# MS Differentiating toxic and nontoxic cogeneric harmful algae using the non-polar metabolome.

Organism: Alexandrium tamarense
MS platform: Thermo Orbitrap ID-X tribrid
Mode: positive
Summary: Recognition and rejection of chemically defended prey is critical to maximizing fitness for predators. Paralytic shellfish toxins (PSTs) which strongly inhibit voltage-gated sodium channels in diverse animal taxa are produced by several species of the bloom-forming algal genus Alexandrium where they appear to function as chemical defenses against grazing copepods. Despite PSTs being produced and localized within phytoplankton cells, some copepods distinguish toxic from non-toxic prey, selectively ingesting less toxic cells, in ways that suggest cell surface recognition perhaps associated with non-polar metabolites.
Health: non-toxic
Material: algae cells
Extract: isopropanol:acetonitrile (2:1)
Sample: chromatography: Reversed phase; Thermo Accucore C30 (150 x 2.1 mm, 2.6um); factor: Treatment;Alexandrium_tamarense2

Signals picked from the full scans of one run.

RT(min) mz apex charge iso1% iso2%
2.90 1751.039 7.6e5 - - -
2.90 701.474 7.3e5 - - -
2.91 784.573 1.5e6 1 43 -
2.91 826.619 1.1e6 1 60 -
2.91 902.614 6.5e5 1 90 -
2.92 696.520 2.9e6 1 49 -
2.92 718.504 1.9e6 1 52 -
2.92 642.473 1.1e6 1 49 -
2.92 1000.599 8.1e5 1 71 -
2.92 636.484 6.3e5 1 34 -
2.93 780.493 1.6e6 1 57 -
2.93 612.483 1.0e6 1 41 -
2.93 701.476 1.0e6 1 53 -
2.94 958.698 2.5e6 1 81 20
2.94 958.558 1.7e6 1 34 -
2.94 596.489 8.3e5 - - -
2.94 725.475 7.5e5 1 40 -
2.94 724.551 6.6e5 - - -
2.94 746.536 6.5e5 - - -
2.94 661.483 6.5e5 1 51 -
2.95 759.661 1.3e6 1 46 -
2.95 436.342 8.3e5 1 25 -
2.95 723.539 7.0e5 - - -
2.95 624.520 6.8e5 - - -
2.95 437.435 6.7e5 1 41 -
2.96 796.615 5.1e6 1 49 11
2.96 391.366 1.2e6 1 21 -
2.96 699.460 1.2e6 1 44 -
2.96 413.421 6.6e5 - - -
2.97 871.620 1.7e6 1 55 16
2.97 846.609 9.9e5 1 58 -
2.97 767.486 9.7e5 1 50 -
2.97 414.442 9.1e5 - - -
2.97 442.473 8.3e5 - - -
2.97 825.584 7.5e5 1 61 -
2.97 684.562 7.2e5 1 46 -
2.97 601.445 6.7e5 - - -
2.98 793.486 4.3e6 1 54 16
2.98 816.562 1.2e6 1 44 -
2.98 561.451 8.5e5 1 38 -
2.98 720.541 6.9e5 1 48 -
2.99 722.536 1.4e6 - - -
2.99 800.531 1.1e6 1 34 -
2.99 572.431 7.7e5 - - -
3.00 706.719 1.4e6 1 41 -
3.00 796.572 1.3e6 1 46 -
3.00 1007.702 8.2e5 - - -
3.00 732.541 7.1e5 1 58 28
3.00 1006.698 6.8e5 - - -
3.00 850.560 3.0e6 - - -
3.00 633.452 1.8e6 1 63 -
3.00 1611.984 1.3e6 1 102 62
3.00 721.523 1.2e6 - - -
3.00 882.609 1.1e6 1 47 30
3.00 677.478 1.1e6 - - -
3.00 1583.028 1.0e6 1 106 63
3.00 668.546 9.1e5 - - -
3.00 838.527 8.3e5 1 51 -
3.00 359.258 7.1e5 - - -
3.00 1164.885 6.9e5 1 40 -
3.00 780.518 6.7e5 1 33 -
3.00 1797.113 6.4e5 1 156 75
3.00 795.505 6.4e5 - - -
3.01 1607.028 4.6e6 1 96 57
3.01 801.553 4.0e6 1 48 14
3.01 1007.860 1.7e6 1 97 35
3.01 752.568 1.3e6 1 47 -
3.01 830.614 1.1e6 - - -
3.01 757.544 8.9e5 - - -
3.01 331.227 8.8e5 - - -
3.01 839.542 8.0e5 - - -
3.01 896.625 7.4e5 1 76 -
3.01 1651.022 7.0e5 1 126 63
3.02 752.589 5.7e6 1 42 10
3.02 762.531 4.7e6 1 54 12
3.02 662.499 1.8e6 1 58 -
3.02 774.567 1.6e6 1 59 -
3.02 824.531 1.3e6 1 53 -
3.02 852.557 1.2e6 1 42 -
3.02 1007.570 1.1e6 1 61 -
3.02 1751.053 1.1e6 1 69 33
3.02 577.446 1.0e6 1 39 -
3.02 670.526 9.5e5 1 56 -
3.02 676.515 8.9e5 - - -
3.02 790.562 8.9e5 1 58 25
3.02 711.499 7.4e5 1 61 -
3.02 771.589 7.3e5 1 75 -
3.03 621.473 2.6e6 1 42 12
3.03 690.531 7.7e5 - - -
3.04 744.520 2.6e6 1 55 -
3.04 736.573 1.3e6 1 41 -
3.04 828.599 9.9e5 1 58 -
3.04 727.493 9.8e5 1 50 -
3.04 751.491 9.0e5 - - -
3.05 639.483 2.4e6 1 39 -
3.05 589.446 1.7e6 1 57 -
3.05 756.493 1.4e6 1 43 -
3.05 772.551 1.4e6 1 66 -
3.05 712.572 8.8e5 - - -
3.05 173.449 8.7e5 - - -
3.05 338.342 8.7e5 - - -
3.05 610.525 8.6e5 1 39 -
3.05 674.535 8.3e5 - - -
3.05 666.552 7.1e5 - - -
3.06 683.521 1.1e6 - - -
3.06 1525.096 1.0e6 1 113 78
3.06 367.336 7.7e5 - - -
3.07 909.679 1.9e6 1 59 23
3.07 983.570 9.9e5 1 49 -
3.07 749.475 7.2e5 1 57 -
3.08 802.583 4.9e6 1 53 17
3.08 660.505 1.7e6 1 29 -
3.08 904.723 1.1e6 1 68 -
3.09 758.557 3.3e6 1 52 15
3.09 868.570 2.3e6 1 57 -
3.09 752.604 1.7e6 1 59 -
3.09 1066.652 1.6e6 1 60 30
3.09 766.619 1.4e6 1 56 -
3.09 793.486 1.3e6 1 63 -
3.09 790.538 1.3e6 - - -
3.09 751.491 1.2e6 1 42 -
3.09 687.481 1.2e6 - - -
3.09 651.460 1.1e6 1 50 -
3.09 742.583 9.0e5 1 67 -
3.09 737.472 7.7e5 1 25 -
3.10 708.562 4.8e6 1 47 51
3.10 682.525 4.7e6 1 36 -
3.10 724.534 4.4e6 1 39 -
3.10 646.504 2.2e6 - - -
3.10 822.609 7.9e5 - - -
3.10 649.444 7.1e5 - - -
3.11 713.518 1.9e6 1 35 -
3.11 840.543 1.3e6 - - -
3.11 644.489 1.3e6 - - -
3.11 796.572 9.4e5 1 51 -
3.11 882.667 9.0e5 1 73 -
3.11 672.520 8.2e5 1 37 -
3.11 898.640 6.5e5 1 74 -
3.12 627.462 1.3e6 1 43 -
3.12 1616.014 4.4e6 1 93 64
3.12 635.467 3.5e6 1 38 9
3.12 173.449 9.8e5 - - -
3.12 760.573 6.7e5 1 58 -
3.13 622.423 2.3e6 - - -
3.13 670.468 2.3e6 1 36 -
3.13 692.489 1.3e6 1 32 -
3.13 884.625 1.1e6 1 74 -
3.13 835.476 9.8e5 1 42 -
3.13 797.520 8.6e5 1 30 -
3.13 624.420 8.5e5 - - -
3.13 841.546 6.5e5 - - -
3.14 808.573 1.7e6 1 49 -
3.14 696.520 1.7e6 - - -
3.14 841.579 1.4e6 - - -
3.14 333.242 1.3e6 - - -
3.14 740.546 1.3e6 1 39 -
3.14 1439.022 1.0e6 1 122 71
3.14 698.499 9.5e5 - - -
3.14 774.609 9.0e5 1 52 -
3.14 958.571 8.6e5 1 61 -
3.14 622.525 8.4e5 - - -
3.14 642.473 8.4e5 1 45 -
3.14 748.552 6.8e5 - - -
3.15 826.546 2.8e6 1 73 15
3.15 832.524 8.3e5 1 66 -
3.15 638.478 6.7e5 - - -
3.16 1579.021 1.4e6 1 102 58
3.16 844.630 1.3e6 - - -
3.16 730.583 1.2e6 1 33 -
3.16 647.508 9.3e5 - - -
3.16 924.656 8.5e5 1 69 -
3.16 798.588 6.8e5 - - -
3.17 605.420 5.0e6 1 49 10
3.17 686.557 3.9e6 1 53 -
3.17 587.410 3.2e6 1 35 -
3.17 598.447 2.7e6 1 26 -
3.17 331.227 2.6e6 1 17 -
3.17 876.656 2.4e6 1 68 15
3.17 787.464 1.4e6 1 45 -
3.17 832.593 1.3e6 1 58 -
3.17 620.489 1.1e6 1 44 -
3.17 760.513 1.0e6 - - -
3.17 616.515 1.0e6 1 47 -
3.17 566.499 8.1e5 - - -
3.17 383.400 8.0e5 - - -
3.17 818.614 6.5e5 - - -
3.18 888.635 5.4e6 1 57 24
3.18 870.588 2.2e6 1 76 -
3.18 1386.921 1.8e6 1 69 33
3.18 906.538 1.8e6 1 65 30
3.18 812.604 1.3e6 1 52 -
3.18 1028.630 1.1e6 1 70 -
3.18 649.458 9.0e5 1 54 -
3.18 1231.815 8.9e5 1 74 39
3.18 810.540 8.5e5 1 45 -
3.18 778.583 7.4e5 - - -
3.18 928.599 6.7e5 1 40 -
3.18 478.389 6.4e5 - - -
3.19 664.536 2.7e6 1 50 16
3.19 799.554 9.9e5 1 51 -
3.19 638.499 9.0e5 1 42 -
3.19 797.555 8.5e5 1 55 -
3.20 814.583 3.3e6 1 56 -
3.20 818.578 2.6e6 1 46 14
3.20 624.483 9.7e5 1 39 45
3.20 976.664 8.8e5 1 74 -
3.20 1555.022 8.6e5 1 80 -
3.20 1116.668 8.0e5 - - -
3.20 622.504 6.5e5 1 56 -
3.21 611.467 1.7e6 1 35 -
3.21 738.515 1.0e6 1 37 -
3.21 912.698 6.5e5 - - -
3.22 728.567 3.1e6 1 51 -
3.22 1021.592 1.3e6 1 55 -
3.22 954.615 1.2e6 1 54 -
3.23 1789.148 6.6e5 - - -
3.23 865.321 6.5e5 - - -
3.24 1871.206 7.4e5 1 134 -
3.24 1767.184 7.0e5 - - -
3.24 904.724 6.6e5 - - -
3.25 1744.200 5.7e6 1 110 57
3.25 856.558 2.0e6 1 33 -
3.25 784.557 8.3e5 - - -
3.26 788.604 2.7e6 1 50 -
3.26 904.599 1.6e6 1 44 -
3.26 838.619 1.2e6 1 59 -
3.27 297.279 1.3e6 1 17 -
3.27 810.529 1.0e6 1 69 -
3.27 578.499 8.6e5 - - -
3.28 674.520 3.6e6 1 40 -
3.28 1644.169 2.9e6 1 136 77
3.28 858.540 1.9e6 1 56 -
3.29 368.389 5.5e6 1 30 -
3.29 1544.137 3.5e6 1 114 70
3.30 746.557 1.6e6 1 59 -
3.30 868.672 1.0e6 - - -
3.30 653.441 8.2e5 1 59 -
3.30 1596.104 7.7e5 1 101 -
3.31 612.462 4.1e6 1 39 14
3.31 1425.007 3.7e6 1 103 47
3.31 589.425 2.7e6 1 51 -
3.31 620.510 2.6e6 1 38 -
3.31 465.514 2.2e6 1 33 -
3.31 1400.982 1.6e6 1 82 35
3.33 740.546 2.4e6 1 57 -
3.33 333.242 2.2e6 1 22 -
3.33 698.499 2.0e6 1 53 -
3.33 574.447 1.9e6 1 37 -
3.33 600.462 1.5e6 1 56 -
3.33 173.449 1.3e6 - - -
3.33 331.227 7.6e5 - - -
3.33 716.547 7.0e5 - - -
3.33 594.473 6.3e5 - - -
3.34 716.567 4.0e6 1 32 16
3.34 736.513 3.8e6 1 31 -
3.34 636.462 2.1e6 1 40 -
3.34 804.598 2.1e6 1 48 -
3.34 845.518 1.7e6 1 51 -
3.34 808.524 1.5e6 1 50 -
3.34 1235.846 1.5e6 1 98 36
3.34 570.452 1.4e6 1 35 -
3.34 754.562 8.4e5 - - -
3.34 648.520 8.3e5 - - -
3.34 349.237 7.5e5 - - -
3.34 762.531 6.6e5 - - -
3.34 740.531 2.4e6 - - -
3.34 816.599 1.2e6 - - -
3.34 834.540 6.8e5 - - -
3.34 645.392 6.5e5 - - -
3.35 640.515 1.4e6 1 45 -
3.35 928.600 8.2e5 1 50 -
3.35 745.486 7.2e5 - - -
3.36 492.405 4.0e6 1 27 -
3.36 903.667 3.1e6 1 61 19
3.36 534.452 2.2e6 1 28 -
3.36 821.518 1.4e6 1 46 -
3.36 548.467 1.4e6 1 34 -
3.36 436.342 6.7e5 - - -
3.37 684.541 2.5e6 1 42 14
3.37 824.646 2.3e6 1 59 19
3.37 712.573 2.3e6 1 55 10
3.37 754.619 2.1e6 1 57 17
3.37 768.635 1.8e6 1 35 -
3.37 469.329 1.2e6 1 29 -
3.37 689.497 1.0e6 1 39 -
3.37 836.604 9.9e5 1 45 -
3.37 668.546 6.2e5 1 50 -
3.38 590.445 2.2e6 1 37 11
3.38 811.497 6.9e5 1 50 -
3.38 599.428 6.3e5 - - -
3.40 534.473 8.6e5 1 42 -
3.40 1063.923 6.5e5 1 77 -
3.41 843.755 5.3e6 1 55 19
3.41 442.473 3.4e6 1 31 3
3.41 798.588 3.3e6 1 69 15
3.41 865.579 2.9e6 - - -
3.41 815.805 2.8e6 1 46 11
3.41 470.504 2.0e6 - - -
3.41 441.453 2.0e6 1 34 -
3.41 880.928 9.7e5 1 78 -
3.42 419.397 3.5e6 1 29 -
3.42 859.539 2.0e6 1 48 19
3.42 865.737 1.4e6 1 53 17
3.42 787.693 1.2e6 1 51 13
3.42 746.536 1.0e6 1 63 -
3.42 589.483 9.1e5 1 49 -
3.42 1212.213 8.4e5 1 93 33
3.42 629.476 7.8e5 1 47 -
3.42 419.352 6.7e5 1 30 -
3.43 652.551 9.7e5 1 35 -
3.44 616.461 2.2e6 1 39 8
3.44 748.572 1.3e6 1 47 15
3.44 1257.740 1.1e6 1 40 -
3.44 624.520 8.2e5 1 51 -
3.44 698.536 8.2e5 1 53 -
3.44 726.567 6.8e5 1 55 -
3.45 576.483 1.4e6 1 49 -
3.45 871.533 6.3e5 1 79 -
3.46 780.620 3.9e6 1 42 10
3.46 631.433 3.1e6 1 39 -
3.46 760.573 1.8e6 1 50 36
3.46 1256.736 1.5e6 - - -
3.46 650.535 1.4e6 1 52 -
3.46 1005.859 1.3e6 1 68 33
3.46 814.619 1.0e6 - - -
3.46 746.536 8.3e5 - - -
3.46 547.472 6.4e5 - - -
3.47 853.579 2.9e6 - - -
3.47 698.557 1.4e6 1 48 -
3.47 842.578 1.0e6 - - -
3.47 1029.860 8.6e5 1 51 25
3.47 802.641 7.3e5 1 39 -
3.47 780.599 7.1e5 1 57 -
3.47 668.583 6.4e5 1 48 -
3.48 609.452 4.1e6 1 49 6
3.48 605.478 2.6e6 1 46 -
3.48 744.520 2.4e6 1 60 -
3.48 837.584 2.0e6 1 70 20
3.48 591.441 1.1e6 1 59 -
3.48 333.242 9.5e5 1 28 -
3.48 603.460 8.8e5 - - -
3.48 612.462 7.4e5 - - -
3.49 655.433 2.4e6 1 50 10
3.49 581.478 2.2e6 1 40 12
3.49 615.441 1.8e6 1 49 -
3.49 620.489 1.1e6 1 41 -
3.49 359.258 1.0e6 1 24 -
3.49 1392.968 1.0e6 1 91 51
3.49 594.473 9.6e5 1 32 -
3.49 331.227 7.6e5 - - -
3.50 1585.068 4.1e6 1 101 42
3.50 633.452 3.6e6 1 47 12
3.50 690.531 3.5e6 1 46 12
3.50 598.504 2.9e6 1 43 49
3.50 646.505 2.4e6 1 30 -
3.50 1416.969 1.9e6 1 110 38
3.50 1568.042 1.6e6 1 105 47
3.50 1585.569 1.5e6 2 273 -
3.50 563.467 1.0e6 1 42 -
3.50 724.573 7.4e5 - - -
3.50 703.511 7.0e5 - - -
3.50 587.467 7.0e5 1 45 -
3.50 677.489 6.6e5 - - -
3.50 351.253 6.3e5 - - -
3.51 789.479 2.3e6 1 43 -
3.51 1551.015 2.2e6 1 107 75
3.51 837.584 1.9e6 1 74 21
3.51 812.556 1.6e6 1 50 15
3.51 662.478 7.1e5 1 68 -
3.53 766.547 4.2e6 1 61 12
3.53 812.543 1.4e6 1 46 -
3.53 716.546 1.1e6 1 57 -
3.53 718.562 7.3e5 - - -
3.54 622.504 5.6e6 1 42 -
3.54 792.562 4.0e6 1 48 10
3.54 930.615 2.5e6 1 58 -
3.54 674.536 2.2e6 1 47 17
3.54 835.568 1.3e6 1 58 -
3.54 702.567 9.1e5 - - -
3.54 639.498 8.0e5 - - -
3.54 879.594 7.2e5 1 46 -
3.54 851.600 6.4e5 - - -
3.55 812.604 1.5e6 1 72 -
3.55 667.562 7.9e5 - - -
3.55 461.363 6.5e5 - - -
3.57 736.593 1.9e6 1 41 -
3.57 842.578 1.6e6 - - -
3.57 367.336 1.5e6 - - -
3.57 1099.639 6.4e5 - - -
3.57 588.462 1.1e6 - - -
3.57 872.625 9.4e5 - - -
3.58 576.462 2.0e6 1 30 -
3.58 1100.642 9.7e5 - - -
3.59 614.478 2.1e6 1 51 -
3.59 173.448 1.9e6 - - -
3.59 808.049 1.3e6 - - -
3.59 1675.240 7.1e5 - - -
3.60 762.528 3.5e6 1 47 -
3.60 956.631 2.0e6 1 76 -
3.60 750.528 1.6e6 1 57 -
